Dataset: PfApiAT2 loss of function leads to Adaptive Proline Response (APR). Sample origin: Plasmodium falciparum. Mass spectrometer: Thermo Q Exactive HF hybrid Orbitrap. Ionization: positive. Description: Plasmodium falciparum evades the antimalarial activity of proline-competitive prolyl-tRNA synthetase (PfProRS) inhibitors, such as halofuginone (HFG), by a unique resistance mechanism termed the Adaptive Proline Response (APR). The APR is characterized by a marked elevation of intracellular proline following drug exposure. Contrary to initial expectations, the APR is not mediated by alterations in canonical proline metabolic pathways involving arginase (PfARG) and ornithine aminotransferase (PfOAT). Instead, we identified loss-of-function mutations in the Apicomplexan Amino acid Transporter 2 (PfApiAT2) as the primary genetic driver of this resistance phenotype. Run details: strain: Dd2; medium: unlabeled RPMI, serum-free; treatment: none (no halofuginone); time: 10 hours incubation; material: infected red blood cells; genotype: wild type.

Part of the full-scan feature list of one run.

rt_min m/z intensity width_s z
4.36 74.096 1.2e6 4 -
4.36 187.218 6.1e5 3 -
4.36 654.148 3.1e5 5 -
4.36 214.081 2.9e5 11 -
4.37 214.100 2.7e5 5 -
4.38 186.230 1.4e6 11 -
4.38 107.070 2.6e5 3 -
4.39 74.096 1.1e6 2 -
4.40 104.107 3.1e5 1 -
4.40 339.288 2.4e5 2 -
4.40 339.118 2.3e5 3 -
4.41 186.204 2.4e5 13 -
4.42 187.218 7.3e5 4 -
4.42 146.980 4.1e5 12 -
4.43 186.213 1.4e6 10 -
4.44 186.214 1.4e6 4 -
4.47 338.341 7.5e5 2 1
4.47 83.576 5.1e5 10 -
4.47 104.107 3.9e5 3 -
4.47 339.288 2.3e5 2 -
4.47 147.076 2.1e5 3 -
4.49 214.079 3.6e5 25 -
4.49 335.292 2.8e5 2 -
4.50 760.583 7.3e5 1 1
4.50 520.509 3.6e5 1 -
4.50 786.597 2.2e5 2 -
4.50 187.218 7.7e5 5 -
4.50 217.088 2.9e5 28 -
4.50 215.089 2.4e5 20 -
4.51 550.628 4.0e5 9 -
4.51 98.512 2.4e5 3 -
4.52 330.086 2.8e5 9 -
4.52 284.347 2.5e5 7 -
4.53 186.213 1.9e6 6 -
4.53 83.576 5.9e5 2 -
4.54 214.100 2.9e5 4 -
4.55 186.238 2.4e5 3 -
4.56 187.218 9.1e5 3 -
4.56 83.576 6.4e5 2 -
4.56 284.346 2.7e5 2 -
